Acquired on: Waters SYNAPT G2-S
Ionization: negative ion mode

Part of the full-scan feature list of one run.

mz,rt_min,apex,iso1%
272.092,6.28,1.2e3,-
481.124,6.28,1.1e3,-
525.223,6.28,1.1e3,-
433.201,6.36,4.0e4,20
387.160,6.36,1.7e4,19
581.248,6.36,1.2e4,27
455.182,6.36,9.2e3,24
273.168,6.36,7.6e3,-
525.260,6.36,6.9e3,26
341.120,6.36,4.9e3,-
327.140,6.36,4.8e3,22
409.105,6.36,3.0e3,-
455.146,6.36,2.7e3,-
385.144,6.36,2.6e3,22
169.123,6.36,2.0e3,-
523.167,6.36,1.7e3,-
343.115,6.36,1.5e3,-
423.158,6.36,1.4e3,-
593.246,6.36,1.2e3,-
423.123,6.36,1.1e3,-
352.081,6.42,2.6e5,15
481.236,6.42,7.7e4,24
272.126,6.42,4.5e4,17
511.245,6.42,4.4e4,25
549.222,6.42,9.1e3,-
579.231,6.42,7.6e3,-
523.245,6.42,5.0e3,48
453.167,6.42,3.7e3,-
433.199,6.42,2.0e3,-
427.154,6.42,2.0e3,-
415.226,6.42,1.7e3,-
469.163,6.42,1.6e3,-
145.062,6.42,1.4e3,-
233.078,6.42,1.2e3,-
347.182,6.42,1.1e3,-
359.166,6.42,1.1e3,-
395.127,6.42,1.1e3,-
505.161,6.42,1.0e3,-
175.024,6.50,1.0e4,9
373.144,6.50,5.2e3,-
389.175,6.50,4.1e3,22
511.282,6.50,4.0e3,-
183.102,6.50,3.9e3,-
193.088,6.50,3.1e3,-
497.231,6.50,2.2e3,-
377.212,6.50,1.4e3,-
463.247,6.50,1.4e3,-
269.137,6.50,1.2e3,-
403.191,6.50,1.2e3,-
497.192,6.50,1.1e3,-
424.135,6.50,1.1e3,-
343.135,6.56,2.9e4,-
411.121,6.56,1.0e4,19
113.024,6.56,6.5e3,7
329.156,6.56,6.3e3,16
479.220,6.56,6.0e3,-
385.163,6.56,5.5e3,-
167.107,6.56,5.1e3,-
429.169,6.56,4.2e3,-
411.196,6.56,3.5e3,-
225.111,6.56,2.4e3,-
479.106,6.56,1.6e3,-
485.231,6.56,1.3e3,24
451.150,6.56,1.3e3,-
417.171,6.56,1.1e3,-
247.093,6.56,1.1e3,-
523.208,6.56,1.0e3,-
505.256,6.64,2.0e4,26
509.230,6.64,1.1e4,28
509.266,6.64,8.1e3,34
413.175,6.64,4.2e3,28
527.239,6.64,4.2e3,31
429.205,6.64,4.1e3,-
366.096,6.64,3.0e3,16
483.250,6.64,2.9e3,-
215.127,6.64,2.3e3,-
333.202,6.64,1.9e3,-
319.135,6.70,7.8e3,-
300.124,6.70,5.2e3,-
441.169,6.70,3.9e3,-
567.269,6.70,3.9e3,38
201.112,6.70,3.0e3,-
411.232,6.70,2.0e3,-
483.177,6.70,1.8e3,-
643.357,6.70,1.7e3,-
507.214,6.70,1.6e3,-
409.180,6.70,1.2e3,-
583.301,6.75,3.3e4,-
427.191,6.75,1.1e4,22
227.127,6.75,5.4e3,-
249.110,6.75,2.9e3,-
193.034,6.75,2.8e3,-
495.176,6.75,2.1e3,-
459.215,6.75,1.8e3,29
462.278,6.75,1.1e3,-
481.199,6.83,1.0e4,24
435.216,6.83,6.9e3,-
280.619,6.83,3.6e3,37
457.199,6.83,3.0e3,-
430.209,6.83,1.2e3,-
415.191,6.89,5.9e3,19
367.135,6.89,2.3e3,-
302.140,6.89,2.0e3,-
333.150,6.89,1.6e3,-
313.161,6.89,1.4e3,-
511.281,6.97,8.0e4,28
417.206,6.97,2.1e4,24
345.151,6.97,1.3e4,-
528.253,6.97,8.2e3,38
461.231,6.97,8.2e3,-
583.265,6.97,8.0e3,-
405.206,6.97,5.6e3,-
439.188,6.97,4.6e3,16
579.267,6.97,3.7e3,-
391.191,6.97,3.1e3,-
627.362,6.97,2.1e3,-
413.135,6.97,1.8e3,-
483.212,6.97,1.8e3,-
491.218,6.97,1.6e3,-
299.182,6.97,1.2e3,-
445.237,6.97,1.1e3,-
497.267,6.97,1.1e3,28
229.142,7.03,1.3e4,-
251.125,7.03,5.0e3,-
431.221,7.03,2.3e3,-
495.214,7.03,1.5e3,24
495.252,7.03,1.4e3,-
465.242,7.11,2.0e5,-
413.212,7.11,2.1e4,21
455.221,7.11,3.5e3,15
241.142,7.11,2.8e3,-
565.291,7.11,2.7e3,-
479.220,7.11,2.0e3,-
463.247,7.11,1.6e3,-
378.096,7.17,3.9e4,-
405.258,7.17,8.1e3,-
298.141,7.17,5.1e3,-
487.247,7.17,4.4e3,24
499.282,7.17,1.0e3,-
353.228,7.17,1.0e3,-
369.169,7.23,8.7e4,18
421.220,7.23,3.4e3,24
509.266,7.23,2.9e3,-
607.336,7.23,2.2e3,-
697.350,7.31,2.9e4,-
489.261,7.31,1.1e4,-
514.267,7.31,6.3e3,34
419.221,7.31,4.8e3,-
495.287,7.31,4.1e3,-
511.244,7.31,4.0e3,37
224.060,7.31,1.8e3,29
183.138,7.31,1.0e3,-
467.257,7.36,2.8e3,-
431.222,7.36,2.5e3,-
315.178,7.36,1.2e3,-
227.127,7.50,4.4e3,-
395.201,7.50,2.6e3,26
551.298,7.64,3.0e3,-
325.180,7.77,1.2e4,22
293.176,7.77,8.3e3,19
315.250,7.77,1.7e3,-
288.617,7.77,1.3e3,33
397.217,7.91,3.7e3,30
441.245,7.91,1.2e3,-
315.249,8.24,1.5e3,-
343.244,8.30,1.9e3,-
573.170,8.51,3.2e3,-
265.145,8.76,2.5e3,-
271.225,8.98,1.3e3,-
299.255,9.04,3.7e3,19
339.195,9.23,9.7e3,18
309.142,9.23,1.4e3,-
311.197,9.31,3.6e3,-
297.241,9.31,1.8e3,-
307.191,9.45,2.7e3,18
337.201,9.51,2.5e3,21
326.899,9.51,1.2e3,-
116.928,9.57,1.8e4,-
117.928,9.57,2.4e3,-
194.904,9.57,2.1e3,-
114.934,9.57,1.0e3,-
327.122,9.65,1.2e3,-
274.882,9.70,1.9e3,13
342.869,9.70,1.4e3,-
102.957,9.70,1.4e3,-
206.896,9.70,1.3e3,-
341.138,9.78,2.7e3,-
431.186,9.78,1.5e3,-
238.834,9.78,1.4e3,-
358.841,9.92,1.2e3,-
306.820,9.92,1.2e3,-
100.934,9.98,6.4e3,-
144.923,9.98,3.6e3,-
355.153,10.12,2.7e4,28
200.857,10.18,1.7e3,23
265.145,10.25,3.1e4,12
333.131,10.25,1.7e3,18
101.934,10.25,1.3e3,-
636.803,10.25,1.0e3,-
272.931,10.31,1.1e3,-
297.149,10.39,9.9e3,18
383.184,10.78,3.4e3,-
178.050,11.19,1.2e3,-
311.165,12.73,3.0e4,20
279.160,12.73,1.5e3,21
321.206,12.73,1.3e3,17
309.170,12.79,3.4e3,21
379.151,12.79,2.4e3,25
136.892,13.12,1.2e3,-
134.894,13.20,3.1e3,-
129.976,13.20,1.5e3,-
416.876,13.26,3.4e3,-
720.765,13.26,3.3e3,17
568.821,13.26,3.2e3,-
348.891,13.26,2.8e3,-
500.835,13.26,2.5e3,-
804.724,13.26,2.3e3,29
584.794,13.26,1.6e3,-
830.736,13.26,1.5e3,25
736.739,13.26,1.3e3,-
432.850,13.26,1.1e3,-
196.946,13.26,1.0e3,-
248.958,13.32,4.2e4,-
112.986,13.32,3.8e4,-
316.944,13.32,2.8e4,-
384.930,13.32,1.7e4,-
180.972,13.32,1.4e4,-
332.918,13.32,9.9e3,-
552.848,13.32,6.8e3,12
484.862,13.32,6.3e3,12
772.777,13.32,5.8e3,-
264.932,13.32,5.1e3,-
840.763,13.32,5.0e3,27
704.792,13.32,4.8e3,12
788.751,13.32,4.5e3,19
636.807,13.32,3.8e3,19
238.930,13.32,2.2e3,-
306.915,13.32,1.9e3,-
652.780,13.32,1.8e3,-
762.748,13.32,1.6e3,-
690.818,13.32,1.5e3,-
774.777,13.32,1.4e3,-
678.791,13.32,1.1e3,-
538.874,13.32,1.1e3,-
374.902,13.32,1.0e3,-
187.941,13.46,3.7e3,-
190.927,13.46,3.6e3,-
325.180,13.46,3.0e3,28
146.938,13.46,2.9e3,-
231.930,13.46,2.2e3,-
157.931,13.46,1.6e3,-
192.928,13.46,1.5e3,-
102.948,13.46,1.4e3,-
134.865,13.46,1.3e3,-
132.868,13.46,1.3e3,-
116.928,13.54,3.1e4,-
117.929,13.54,4.0e3,-
194.904,13.54,1.9e3,-
268.866,13.54,1.6e3,-
150.915,13.54,1.6e3,-
164.927,13.54,1.2e3,-
168.988,13.59,1.3e3,-
262.856,13.73,1.9e3,-
307.852,13.73,1.8e3,-
263.863,13.73,1.3e3,-
145.930,13.79,1.4e4,4
235.924,13.79,7.2e3,9
101.941,13.79,5.4e3,-
352.849,13.79,4.9e3,10
195.912,13.79,3.9e3,7
420.835,13.79,3.0e3,17
424.811,13.79,1.7e3,19
488.821,13.79,1.4e3,20
492.797,13.79,1.0e3,-
356.826,13.87,2.4e3,19
207.930,13.87,1.9e3,10
149.907,13.87,1.0e3,-
294.827,13.87,1.0e3,-
167.918,14.00,1.0e3,-
